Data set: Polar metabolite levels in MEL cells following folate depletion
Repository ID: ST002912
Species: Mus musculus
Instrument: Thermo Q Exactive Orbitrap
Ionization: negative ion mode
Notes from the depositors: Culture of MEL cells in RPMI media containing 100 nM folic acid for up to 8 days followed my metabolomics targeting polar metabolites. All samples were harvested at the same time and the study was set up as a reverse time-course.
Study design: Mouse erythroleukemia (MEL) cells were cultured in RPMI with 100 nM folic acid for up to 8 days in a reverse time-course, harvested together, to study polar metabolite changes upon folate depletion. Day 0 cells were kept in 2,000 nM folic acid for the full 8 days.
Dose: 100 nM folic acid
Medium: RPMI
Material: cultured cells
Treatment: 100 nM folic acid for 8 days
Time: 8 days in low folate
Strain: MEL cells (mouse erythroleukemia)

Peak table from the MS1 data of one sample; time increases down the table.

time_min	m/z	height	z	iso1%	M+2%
2.19	243.088	1.1e5	-	-	-
2.19	223.062	1.1e5	-	-	-
2.19	213.078	1.0e5	-	-	-
2.19	247.098	8.9e4	-	-	-
2.19	151.077	8.8e4	-	-	-
2.19	196.026	7.2e4	-	-	-
2.19	197.083	7.0e4	-	-	-
2.19	165.093	6.9e4	-	-	-
2.19	179.072	6.9e4	-	-	-
2.19	173.082	6.6e4	-	-	-
2.19	152.072	6.6e4	-	-	-
2.19	501.667	6.1e4	-	-	-
2.19	229.072	5.9e4	-	-	-
2.19	181.088	5.7e4	-	-	-
2.19	217.073	5.5e4	-	-	-
2.19	299.151	5.4e4	-	-	-
2.19	255.088	4.9e4	-	-	-
2.19	257.140	4.7e4	-	-	-
2.19	297.172	4.6e4	-	-	-
2.19	186.114	4.5e4	-	-	-
2.19	226.109	4.5e4	-	-	-
2.19	259.119	4.4e4	-	-	-
2.19	341.162	4.4e4	-	-	-
2.19	257.104	4.1e4	-	-	-
2.19	107.050	4.0e4	-	-	-
2.19	287.151	3.9e4	-	-	-
2.19	133.066	3.7e4	-	-	-
2.19	169.051	3.3e4	-	-	-
2.22	207.013	5.2e5	-	-	-
2.22	241.145	4.6e5	1	17	-
2.22	167.048	4.1e5	-	-	-
2.22	237.135	3.7e5	-	-	-
2.22	173.119	3.1e5	-	-	-
2.22	149.061	1.8e5	-	-	-
2.22	202.109	1.7e5	-	-	-
2.22	261.135	1.6e5	-	-	-
2.22	178.966	1.5e5	-	-	-
2.22	193.051	1.3e5	-	-	-
2.22	381.125	1.3e5	-	-	-
2.22	229.156	1.1e5	-	-	-
